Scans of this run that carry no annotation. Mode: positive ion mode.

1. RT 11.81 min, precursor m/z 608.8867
129.989 85
132.989 100
135.007 225
154.059 82
158.968 104
197.977 96
200.953 999
201.008 80
202.954 91
202.990 116
218.922 89
221.139 76
226.953 196
227.950 87
243.942 82
249.149 74
265.962 182
270.976 240
298.915 93
336.926 125
339.063 80
344.930 80
366.905 82
379.920 85
461.167 107
477.215 89
539.253 85
556.854 98

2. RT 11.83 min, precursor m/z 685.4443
135.003 150
200.952 234
214.935 140
218.921 160
226.953 332
227.940 156
239.097 185
260.972 166
265.966 215
270.982 172
311.288 195
326.918 202
329.988 140
331.265 163
337.261 140
362.939 153
377.308 192
404.909 166
413.034 215
419.274 192
434.873 146
498.909 160
528.879 146
563.285 146
584.379 199
598.833 169
682.597 179
685.436 999

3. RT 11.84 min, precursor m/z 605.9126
129.990 272
150.136 167
158.963 233
177.055 159
200.951 999
200.986 104
216.921 302
226.951 384
242.950 121
265.964 198
269.044 112
272.984 148
294.929 118
299.058 137
301.313 99
310.323 96
336.937 272
337.086 104
337.228 123
384.138 102
396.939 135
416.870 110
443.318 148
459.222 96
486.447 118
502.806 151
547.354 104
604.383 93

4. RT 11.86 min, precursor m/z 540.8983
129.986 92
130.991 87
135.006 501
158.964 82
174.940 164
175.955 150
184.066 172
197.083 117
200.952 999
202.960 135
202.983 100
217.087 152
226.953 267
242.928 112
265.107 137
265.967 117
270.974 284
313.891 82
314.904 132
336.928 95
364.765 140
378.909 92
388.844 120
412.238 85
473.974 90
494.349 137
539.278 87
539.324 102

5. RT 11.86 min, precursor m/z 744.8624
129.988 145
135.003 131
158.965 284
197.973 142
200.953 999
202.991 278
218.918 164
226.950 542
239.957 164
250.149 128
265.960 317
270.977 468
272.983 142
294.932 256
336.928 699
403.064 134
404.848 164
404.915 334
405.914 142
406.956 128
425.060 125
472.906 231
516.187 128
562.817 128
588.166 125
642.945 147
666.809 136
685.441 178

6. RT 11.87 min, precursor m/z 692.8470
135.007 150
158.965 418
175.957 166
200.956 526
216.924 313
218.912 189
226.951 999
227.957 255
243.940 196
244.977 206
285.040 153
309.279 153
311.309 215
336.923 382
352.902 232
353.907 186
362.932 258
376.859 153
415.213 232
420.876 160
437.184 163
472.901 278
502.863 160
532.813 183
607.111 153
676.863 163
689.456 170
690.491 153

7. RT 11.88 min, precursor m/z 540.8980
130.994 98
132.990 106
135.003 370
136.878 64
158.967 342
159.972 111
160.115 66
175.956 123
197.982 117
200.954 999
201.233 79
211.247 100
221.984 119
226.951 164
265.972 96
266.972 74
270.985 98
271.029 111
282.276 83
297.135 130
310.935 87
336.932 115
338.931 79
380.836 100
409.199 87
428.236 153
506.308 104
539.313 91

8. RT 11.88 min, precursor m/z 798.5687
121.091 87
135.008 134
135.867 53
136.114 999
137.116 124
158.967 197
184.075 114
226.954 193
255.925 54
265.965 56
292.165 54
324.886 54
344.915 66
352.895 50
404.915 69
430.915 74
464.897 53
498.901 121
512.949 58
559.511 58
608.886 53
622.922 62
676.758 55
685.432 88
696.837 57
730.817 53
778.778 58
796.651 51

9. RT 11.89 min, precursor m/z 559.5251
134.996 716
152.977 518
158.966 641
162.943 339
200.954 490
216.923 386
218.921 339
219.070 396
226.952 999
229.041 829
242.945 433
261.147 481
277.946 453
279.834 546
287.091 537
298.918 858
305.172 490
326.905 509
336.938 377
348.866 396
357.144 368
357.212 443
423.210 433
426.212 386
493.224 500
516.497 377
556.404 650
557.433 433

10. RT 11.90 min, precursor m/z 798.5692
106.071 71
107.073 83
120.080 82
121.090 150
122.095 63
134.097 72
135.092 98
136.023 75
136.114 999
137.113 146
138.116 64
158.968 152
175.036 67
184.068 68
226.883 68
226.953 282
276.930 72
352.898 66
430.917 134
465.229 76
519.839 66
561.544 68
566.894 79
570.873 66
685.433 176
741.891 64
744.853 70
774.788 62

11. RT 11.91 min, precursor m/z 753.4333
158.968 225
200.964 129
215.074 123
216.925 131
226.954 555
231.066 172
245.054 146
270.978 140
286.900 134
294.938 283
325.132 126
326.116 158
352.909 140
401.943 161
408.996 161
424.179 181
474.972 134
488.882 129
507.875 126
624.839 161
685.440 999
686.440 295
686.967 126
687.552 143
709.380 242
710.397 140
711.377 240
751.440 126

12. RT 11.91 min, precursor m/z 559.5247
140.967 151
148.938 133
153.061 160
158.967 139
161.092 142
197.074 182
216.921 188
217.125 120
218.929 170
226.957 145
227.957 139
228.962 166
249.155 111
270.978 176
285.029 123
330.881 111
337.111 105
366.904 247
420.326 154
450.888 136
453.169 120
471.349 105
481.994 176
522.815 114
527.485 154
557.406 166
557.505 111
559.521 999

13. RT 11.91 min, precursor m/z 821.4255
113.072 161
155.161 126
158.092 149
200.956 164
226.956 461
255.933 181
265.969 146
300.146 134
317.026 158
333.947 126
351.008 146
362.926 187
424.872 140
430.907 143
435.891 131
438.871 131
447.901 263
472.888 146
492.855 143
598.829 123
613.543 152
638.866 166
685.447 999
685.575 152
685.721 161
686.442 149
808.019 140
812.892 134

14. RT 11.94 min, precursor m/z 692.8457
133.983 107
158.968 271
199.138 117
200.956 105
216.927 200
218.919 126
226.953 999
265.970 124
270.970 107
294.941 100
299.067 112
299.153 105
307.230 121
336.929 238
352.900 288
354.888 152
362.934 124
412.859 107
423.022 102
447.900 109
463.902 112
466.865 105
479.257 95
483.138 100
505.168 107
540.888 97
556.245 124
578.888 131

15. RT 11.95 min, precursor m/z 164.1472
105.060 77
106.066 96
107.077 61
108.080 84
110.056 92
120.081 279
120.881 30
121.089 188
122.098 91
124.090 85
133.086 85
134.097 977
135.105 999
136.107 197
146.097 92
148.113 94
149.121 213
149.146 37
150.123 113
164.144 398

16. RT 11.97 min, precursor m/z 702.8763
158.964 155
200.946 23
225.283 25
226.952 999
226.999 33
227.956 57
228.963 26
293.955 31
294.938 77
294.986 29
295.951 28
296.982 25
307.221 41
336.916 32
362.925 217
371.381 25
428.303 41
430.912 77
461.176 30
494.565 25
498.893 48
502.863 24
566.865 27
638.869 30
671.427 37
699.451 29
699.606 29
700.583 27

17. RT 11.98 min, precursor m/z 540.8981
90.977 135
129.984 146
132.989 146
135.004 338
136.006 101
137.059 155
139.176 107
175.063 101
180.966 129
200.953 999
201.958 107
202.957 118
204.064 146
214.999 110
221.967 129
226.950 267
257.071 144
265.960 118
266.957 152
270.979 135
282.278 96
283.282 259
304.138 98
310.924 155
326.892 138
336.932 310
413.151 121
485.341 93

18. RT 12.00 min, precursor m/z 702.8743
135.007 38
150.899 26
158.965 90
165.053 45
174.948 29
226.952 999
227.007 55
227.953 36
228.965 34
277.100 32
284.910 40
294.940 185
315.107 44
320.881 40
323.184 36
326.901 27
336.923 39
362.925 289
365.938 33
366.887 27
430.911 76
430.974 29
431.922 58
432.931 31
472.916 28
556.882 27
569.463 31
638.867 38

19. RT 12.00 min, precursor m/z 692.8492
158.962 150
189.049 113
200.953 163
216.925 319
218.922 177
226.953 999
227.963 119
270.984 187
277.186 134
286.915 179
286.949 163
301.072 134
309.147 155
311.310 119
336.934 166
338.964 158
352.905 121
353.902 134
354.904 124
362.925 232
492.843 129
498.893 129
525.856 113
540.899 187
570.860 153
606.398 121
638.887 150
660.833 124

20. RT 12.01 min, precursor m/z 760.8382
129.987 190
158.962 563
184.069 196
200.950 170
216.923 306
218.922 266
226.954 999
242.954 156
244.978 176
270.974 150
276.872 146
283.970 176
286.976 183
291.933 193
336.922 233
338.960 156
352.894 280
382.877 153
401.948 166
404.911 240
420.872 210
422.878 166
430.913 153
472.898 230
572.854 183
684.920 210
728.819 150
758.785 153

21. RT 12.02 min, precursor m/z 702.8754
140.956 29
158.965 88
160.967 25
161.126 24
226.953 999
227.956 79
228.963 25
229.956 28
234.899 36
276.948 23
294.868 36
294.941 168
295.149 24
296.943 35
362.926 239
363.919 35
369.078 37
430.914 114
431.929 28
432.922 29
437.173 27
447.916 30
467.130 32
476.211 23
498.905 46
570.879 29
634.569 30
634.844 29

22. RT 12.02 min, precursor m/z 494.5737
135.003 561
135.056 571
158.964 333
200.947 685
213.148 400
224.913 609
226.951 999
230.931 485
232.926 257
240.911 542
247.930 314
298.908 190
308.867 428
352.896 352
357.146 419
369.384 314
393.305 457
427.198 495
453.319 419
490.187 228
491.395 352

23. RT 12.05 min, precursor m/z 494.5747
158.964 448
216.977 615
226.952 999
227.962 371
280.886 551
293.063 512
305.216 410
356.794 282
357.151 461
359.177 704
372.012 397
425.172 563
470.853 397
491.275 410
491.328 461
492.224 640
493.041 474

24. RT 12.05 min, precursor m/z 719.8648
158.961 221
200.957 126
226.954 999
242.932 131
243.946 151
244.975 129
311.011 131
311.947 143
314.997 129
323.961 174
330.887 140
336.930 235
353.916 160
362.924 258
364.933 126
376.941 162
378.913 484
380.965 171
410.148 162
422.881 160
430.920 224
447.906 182
540.884 137
574.841 168
648.593 134
692.822 137
716.430 157
717.570 134

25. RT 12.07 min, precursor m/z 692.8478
135.000 207
158.965 176
200.957 295
216.923 318
218.919 152
226.953 999
243.942 173
265.965 288
270.977 230
294.936 163
336.927 237
349.930 169
350.168 210
352.901 332
352.933 176
362.931 230
366.905 156
376.853 173
406.951 173
420.885 234
422.002 166
430.900 156
473.284 237
540.893 176
555.417 152
656.431 156
689.522 176
690.499 152

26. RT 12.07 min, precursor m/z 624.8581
132.992 148
135.005 341
158.969 154
200.954 283
202.995 194
216.926 427
217.945 154
218.923 160
226.953 999
227.953 160
227.992 132
263.119 188
265.961 206
270.980 350
288.153 166
336.931 283
353.929 175
354.906 129
362.918 178
389.883 154
390.358 172
410.872 129
419.207 138
422.886 132
493.864 138
566.262 135
593.830 145
621.529 157

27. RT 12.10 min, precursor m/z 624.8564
90.981 139
135.007 159
141.960 121
197.973 146
200.949 124
208.949 141
216.924 451
218.921 124
226.951 999
227.952 124
230.935 139
254.944 139
294.942 111
298.917 227
308.898 144
310.141 106
352.899 156
353.890 154
362.936 136
368.882 139
404.923 255
416.001 114
473.884 121
476.931 114
502.869 111
526.827 144
593.847 144
622.036 116

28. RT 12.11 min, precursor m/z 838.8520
158.961 160
216.918 85
226.953 672
244.947 72
270.986 71
294.944 438
362.926 850
363.142 74
364.930 71
366.906 72
430.914 999
431.921 146
432.921 71
443.940 85
458.060 80
472.903 83
498.902 249
499.896 88
500.044 95
521.911 75
566.893 226
567.892 87
570.851 101
626.363 101
634.878 140
650.418 72
680.874 99
834.663 77

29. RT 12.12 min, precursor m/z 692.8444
158.967 296
162.953 145
200.952 370
216.924 401
217.945 110
218.923 125
226.952 999
227.944 122
228.955 122
284.907 113
311.303 108
336.924 176
352.901 284
354.889 162
355.101 125
364.936 120
366.908 145
368.898 108
381.966 110
404.917 242
415.195 115
420.879 179
421.900 110
423.353 118
472.937 108
492.340 108
493.153 110
545.444 122

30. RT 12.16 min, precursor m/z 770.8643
105.016 36
158.967 114
161.018 51
184.071 131
200.948 37
226.953 999
227.955 47
228.961 63
251.115 35
294.941 136
362.928 377
362.995 40
363.927 61
391.922 36
430.913 395
431.910 51
432.928 39
433.997 34
463.260 40
478.943 47
498.898 109
589.470 35
612.861 36
634.886 59
702.877 50
729.495 37
768.588 42
768.660 36

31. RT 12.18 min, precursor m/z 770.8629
92.042 40
132.993 42
158.967 146
184.077 41
200.948 39
226.953 999
227.966 52
243.936 37
244.935 43
244.979 49
294.940 121
295.948 46
362.928 559
363.926 46
363.950 65
369.194 47
378.917 36
380.961 48
382.871 37
400.300 38
421.277 39
424.707 38
430.917 294
444.252 53
472.900 47
498.901 63
566.883 70
768.666 37

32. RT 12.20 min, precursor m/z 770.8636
108.082 40
129.991 40
158.965 209
159.964 34
184.069 85
226.952 999
227.957 76
270.976 49
294.939 172
295.097 48
297.042 57
298.082 37
324.907 38
352.890 42
362.928 509
362.990 35
363.927 103
364.929 42
366.338 44
366.894 39
410.862 55
430.912 535
431.916 56
437.168 38
462.898 40
498.900 101
547.901 37
654.841 37

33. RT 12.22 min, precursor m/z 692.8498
135.006 179
136.006 151
158.966 450
197.974 125
216.924 205
218.919 560
226.954 999
243.935 122
244.978 176
263.170 148
265.951 137
285.047 151
286.070 165
294.941 142
311.289 154
344.936 137
352.899 524
353.920 228
354.890 148
362.928 526
401.940 137
421.903 199
430.908 239
430.941 225
434.877 145
554.371 145
557.036 125
582.895 162

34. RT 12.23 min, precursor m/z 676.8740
162.105 159
200.951 295
226.953 379
265.969 270
270.977 387
276.940 175
336.927 999
337.740 128
355.070 134
362.921 186
404.914 487
406.946 217
416.200 170
430.906 250
438.892 134
443.666 134
446.917 214
472.898 465
473.915 198
474.916 128
514.891 136
518.981 122
540.888 164
542.912 159
609.458 147
636.815 131
645.386 170
674.479 125

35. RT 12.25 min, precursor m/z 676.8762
129.987 135
158.962 144
159.969 135
200.955 192
226.954 506
258.155 149
265.967 341
270.978 409
336.927 999
338.942 146
362.926 279
404.913 653
405.914 146
406.917 130
407.935 190
446.897 130
465.089 130
469.927 135
472.904 325
474.942 127
540.886 222
582.892 141
583.972 135
585.055 144
628.811 135
639.415 154
651.850 133
674.577 135

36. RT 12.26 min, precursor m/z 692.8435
135.003 284
158.962 379
160.967 115
200.955 125
216.923 476
226.952 999
227.166 174
260.960 125
270.975 236
284.908 172
336.930 141
352.904 512
354.891 125
362.921 192
404.938 115
414.858 133
421.908 113
422.902 151
430.922 115
431.917 115
439.932 118
465.200 146
484.178 110
502.890 118
516.519 128
566.901 115
690.523 113
690.621 110

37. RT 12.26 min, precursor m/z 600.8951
135.010 148
151.133 142
158.963 241
159.961 139
179.073 154
200.955 245
226.789 121
226.952 999
227.166 115
227.958 151
240.059 157
262.258 127
265.967 172
294.933 130
326.894 118
361.278 136
362.929 311
363.927 139
367.897 136
387.152 142
394.901 130
430.912 175
448.872 130
452.857 139
499.292 133
518.235 196
520.825 118
598.411 157

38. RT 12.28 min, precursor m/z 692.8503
90.979 135
150.981 135
158.961 260
172.974 143
200.950 358
216.925 372
218.912 137
226.953 999
270.988 203
282.947 163
294.932 143
310.920 135
336.931 312
353.063 135
354.902 160
362.926 203
363.926 238
364.936 160
366.920 143
403.916 186
430.915 226
451.197 123
478.091 157
486.417 123
491.301 209
617.824 137
625.545 137
689.425 146

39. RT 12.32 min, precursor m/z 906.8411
135.003 95
158.966 156
226.954 482
227.957 116
281.935 77
294.937 120
356.070 85
362.927 644
363.928 88
372.006 71
405.180 67
430.434 77
430.913 999
431.915 144
431.954 88
498.902 629
499.932 156
500.890 80
563.818 76
564.021 70
566.894 373
589.093 70
634.882 165
635.894 79
702.874 111
808.300 67
903.552 65
904.706 65

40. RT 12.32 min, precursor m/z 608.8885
135.004 150
158.966 84
200.953 999
201.959 92
226.952 399
231.059 84
242.930 157
265.966 113
266.966 104
268.943 164
270.979 301
271.990 72
273.943 79
294.932 97
310.171 92
336.926 222
337.929 97
341.159 91
378.893 72
379.928 106
404.927 74
413.320 84
421.914 92
473.242 72
479.932 87
509.251 86
586.916 82
606.408 99

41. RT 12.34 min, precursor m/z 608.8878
90.978 83
108.951 76
132.987 73
135.004 328
158.966 126
200.953 999
201.956 116
202.953 90
226.953 301
233.084 93
265.965 93
268.939 78
268.966 128
270.978 91
325.170 110
327.215 81
336.922 338
337.925 106
354.899 75
362.925 85
403.303 98
407.205 98
418.861 100
448.898 75
450.882 85
534.835 75
576.410 105
607.312 91

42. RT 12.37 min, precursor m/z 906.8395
158.965 256
226.951 591
227.953 182
242.929 127
243.159 119
263.122 109
294.942 200
310.054 141
310.980 91
362.927 862
363.062 123
399.224 115
430.008 113
430.913 999
431.909 101
457.004 107
462.907 91
498.900 606
498.982 107
500.893 93
535.382 115
566.893 440
568.879 103
608.870 115
634.893 137
638.912 107
702.865 127
735.849 113

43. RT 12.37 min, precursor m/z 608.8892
132.990 128
135.004 275
158.962 194
198.976 99
200.952 999
201.960 106
202.989 82
226.953 192
227.965 123
243.951 91
268.062 93
268.939 78
270.977 208
282.888 71
290.870 86
300.106 86
336.927 292
352.873 104
362.164 74
373.873 112
378.911 100
404.926 73
406.963 86
418.999 100
533.192 74
555.361 89
606.329 84
606.721 100

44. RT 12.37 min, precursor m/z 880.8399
90.982 167
135.003 149
158.966 268
200.957 149
212.121 197
226.952 999
294.947 155
336.926 149
362.931 152
367.302 173
404.734 170
430.912 444
469.908 167
472.904 239
498.888 155
540.897 245
608.873 510
634.886 182
676.860 206
678.902 253
695.786 200
744.852 525
746.890 212
758.829 149
770.861 242
814.899 155
816.614 197
834.954 170

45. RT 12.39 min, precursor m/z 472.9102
90.976 196
129.986 153
135.004 999
142.939 120
158.961 150
159.967 98
164.086 104
165.048 126
199.141 178
200.064 303
200.955 640
202.058 156
203.058 159
203.106 147
211.093 123
221.978 175
224.971 98
226.946 162
270.983 98
291.156 162
299.190 123
336.200 172
352.194 120
381.217 132
410.344 83
453.095 162
471.219 193
471.339 80

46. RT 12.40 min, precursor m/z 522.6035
132.985 84
135.010 94
158.969 88
200.964 128
201.117 50
226.951 47
228.961 75
230.919 54
249.918 60
250.955 83
252.926 92
270.309 58
270.980 62
317.905 63
325.267 97
329.173 68
341.924 63
344.195 89
351.179 128
385.308 68
418.308 71
462.369 68
482.228 79
485.709 52
519.365 75
520.245 63
520.300 65
522.599 999

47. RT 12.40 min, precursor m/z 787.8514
135.006 160
158.966 148
226.953 999
263.120 145
338.962 128
357.156 139
362.935 128
363.928 151
376.897 136
378.917 168
379.925 218
393.215 171
430.905 154
430.916 131
445.922 171
446.901 200
449.034 177
469.924 165
472.906 148
473.943 131
498.929 195
514.966 145
519.016 136
522.681 131
608.884 163
651.374 131
668.825 148
768.516 128

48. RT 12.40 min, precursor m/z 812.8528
150.129 999
151.133 353
158.966 149
226.954 425
244.935 114
265.961 114
311.943 169
371.005 131
382.291 153
404.921 230
406.956 116
430.913 313
469.932 116
472.691 131
472.905 311
474.937 307
537.926 195
540.885 357
542.906 210
542.933 164
559.394 136
605.888 180
608.875 127
676.870 215
695.877 112
702.880 142
713.235 120
746.835 114

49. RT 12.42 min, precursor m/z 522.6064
123.043 306
135.001 251
158.962 999
159.116 319
193.906 313
200.960 462
210.910 394
226.951 951
230.928 353
249.911 292
259.048 258
270.976 557
271.323 306
289.933 258
313.233 272
316.202 435
317.903 326
349.267 258
387.258 238
396.211 503
413.258 333
453.216 394
461.293 244
465.518 346
479.277 224
497.173 244
519.817 387
520.580 469

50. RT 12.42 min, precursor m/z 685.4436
158.964 149
189.139 108
216.915 138
226.952 411
276.120 168
278.909 138
287.964 146
298.921 168
301.106 108
326.901 144
344.234 190
346.198 138
352.905 138
362.934 130
430.936 119
448.897 116
519.390 124
519.880 157
536.782 116
550.414 141
570.864 160
617.493 135
619.528 121
624.864 146
627.633 132
683.439 215
683.581 116
685.436 999

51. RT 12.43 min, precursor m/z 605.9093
90.976 91
129.991 187
158.965 142
160.972 88
197.000 82
197.979 74
200.952 999
226.950 260
242.932 91
253.108 88
265.965 152
268.948 86
272.984 108
294.929 93
298.917 95
307.190 113
310.934 86
336.928 88
337.931 115
367.061 97
433.904 99
477.231 70
490.865 79
582.885 82
603.235 154
603.387 108
603.445 68
604.407 88

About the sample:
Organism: Acropora yongei
Mass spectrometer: maXis
Sample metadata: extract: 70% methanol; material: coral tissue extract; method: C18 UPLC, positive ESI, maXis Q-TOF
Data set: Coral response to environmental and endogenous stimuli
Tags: coral, bleaching, growth, ontogeny
